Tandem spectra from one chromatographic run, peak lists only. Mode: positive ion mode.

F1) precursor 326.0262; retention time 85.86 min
(138.018,4)
(139.121,4)
(151.165,4)
(166.009,8)
(179.088,15)
(182.043,6)
(193.195,3)
(230.191,6)
(231.130,5)
(237.201,4)
(237.982,3)
(241.103,8)
(244.108,6)
(251.154,7)
(253.122,9)
(254.097,3)
(265.251,12)
(266.047,100)
(267.063,36)
(268.064,16)
(269.191,4)
(279.326,6)
(284.218,20)
(290.184,13)
(291.204,8)
(307.320,10)
(308.344,59)
(309.208,40)

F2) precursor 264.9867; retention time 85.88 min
(207.003,4)
(221.992,9)
(222.977,100)
(223.978,76)
(224.979,28)
(247.972,3)
(264.987,74)

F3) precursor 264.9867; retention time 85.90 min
(81.069,7)
(85.093,3)
(111.011,3)
(121.098,3)
(132.110,21)
(133.137,45)
(134.150,7)
(135.157,4)
(138.120,3)
(139.102,3)
(143.186,2)
(151.155,7)
(157.009,2)
(181.138,6)
(195.179,2)
(205.171,23)
(207.085,10)
(208.001,5)
(217.223,3)
(219.278,34)
(224.134,9)
(229.264,9)
(233.242,3)
(237.134,4)
(247.238,100)

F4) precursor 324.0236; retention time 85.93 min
(222.976,19)
(264.003,43)
(264.987,100)

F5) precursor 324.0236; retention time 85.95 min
(142.900,5)
(149.170,4)
(155.097,7)
(179.149,13)
(180.108,12)
(193.109,6)
(194.139,6)
(195.990,4)
(210.083,9)
(213.218,6)
(219.197,9)
(220.813,4)
(222.242,4)
(223.091,4)
(227.070,11)
(239.060,9)
(241.242,5)
(250.208,5)
(264.300,53)
(265.197,35)
(266.150,24)
(280.243,6)
(282.164,10)
(294.199,5)
(295.344,4)
(305.354,53)
(306.264,100)
(307.240,19)

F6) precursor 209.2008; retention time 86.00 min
(123.109,6)
(137.162,10)
(149.074,12)
(149.957,3)
(163.197,5)
(166.150,4)
(167.154,7)
(168.101,6)
(181.133,3)
(191.131,100)

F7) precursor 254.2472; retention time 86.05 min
(100.052,54)
(109.122,9)
(110.131,44)
(114.088,10)
(142.138,14)
(142.903,23)
(149.098,9)
(156.112,10)
(170.087,13)
(178.043,7)
(179.088,27)
(182.054,10)
(183.053,14)
(187.071,23)
(190.162,7)
(194.120,11)
(196.169,19)
(199.104,7)
(201.913,10)
(208.187,16)
(209.077,26)
(211.059,7)
(212.127,29)
(213.979,17)
(226.131,16)
(227.173,7)
(236.210,100)
(237.212,57)

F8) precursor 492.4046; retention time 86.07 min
(127.016,11)
(149.134,10)
(270.269,29)
(277.064,12)
(306.345,13)
(320.054,11)
(325.345,12)
(334.127,13)
(340.272,15)
(349.294,15)
(369.127,9)
(374.154,10)
(376.299,22)
(384.367,13)
(396.251,13)
(405.365,11)
(407.262,41)
(426.019,16)
(432.287,75)
(433.224,22)
(434.352,30)
(446.735,20)
(447.534,36)
(449.260,11)
(456.869,14)
(474.449,100)
(475.455,81)
(483.844,77)

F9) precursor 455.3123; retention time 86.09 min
(182.989,7)
(191.186,4)
(197.067,6)
(209.087,9)
(241.192,5)
(255.183,5)
(290.363,6)
(295.101,7)
(315.219,15)
(325.215,8)
(329.218,13)
(334.662,7)
(335.391,10)
(341.060,5)
(345.409,9)
(348.993,10)
(369.451,11)
(370.207,9)
(371.117,17)
(383.202,5)
(395.330,17)
(396.189,5)
(397.221,9)
(399.350,5)
(413.439,9)
(419.325,8)
(437.340,100)
(438.496,20)

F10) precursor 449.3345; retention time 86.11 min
(95.086,35)
(95.108,25)
(95.112,25)
(138.000,60)
(149.023,61)
(150.026,51)
(150.867,31)
(179.026,100)
(198.117,31)
(222.065,32)
(265.196,34)
(265.984,30)
(391.231,56)
(392.464,36)
(434.895,35)

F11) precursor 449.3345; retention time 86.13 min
(99.086,9)
(100.057,13)
(123.004,10)
(141.086,49)
(142.034,22)
(143.122,16)
(178.985,11)
(243.162,7)
(263.172,7)
(289.229,16)
(290.162,48)
(291.162,49)
(307.324,7)
(308.276,21)
(309.165,24)
(331.341,8)
(361.289,8)
(364.093,10)
(389.320,29)
(390.415,8)
(391.308,24)
(403.367,12)
(405.411,15)
(413.399,8)
(431.411,100)
(432.389,8)
(433.080,10)
(440.116,9)

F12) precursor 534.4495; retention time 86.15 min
(157.121,8)
(255.287,9)
(283.347,10)
(305.161,10)
(348.086,11)
(371.339,7)
(403.322,7)
(411.739,8)
(416.421,10)
(420.959,9)
(435.460,8)
(444.906,12)
(449.388,25)
(460.532,10)
(462.536,7)
(471.526,14)
(473.874,13)
(474.505,19)
(475.307,22)
(476.458,39)
(477.554,9)
(491.269,10)
(498.650,14)
(499.500,7)
(516.605,100)
(517.475,85)
(518.414,16)
(525.490,17)

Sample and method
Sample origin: Papio anubis
MS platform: LTQ Orbitrap Velos (Thermo Scientific)
Preparation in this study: Lipid extraction from fetal left ventricle tissue; nanoACQUITY UPLC HSS T3 reverse-phase column, positive ESI, LTQ Orbitrap Velos, m/z 200-2000.
Sample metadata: material: fetal cardiac tissue
Title: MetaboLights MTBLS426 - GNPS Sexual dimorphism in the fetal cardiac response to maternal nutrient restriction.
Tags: Papio anubis
Accession: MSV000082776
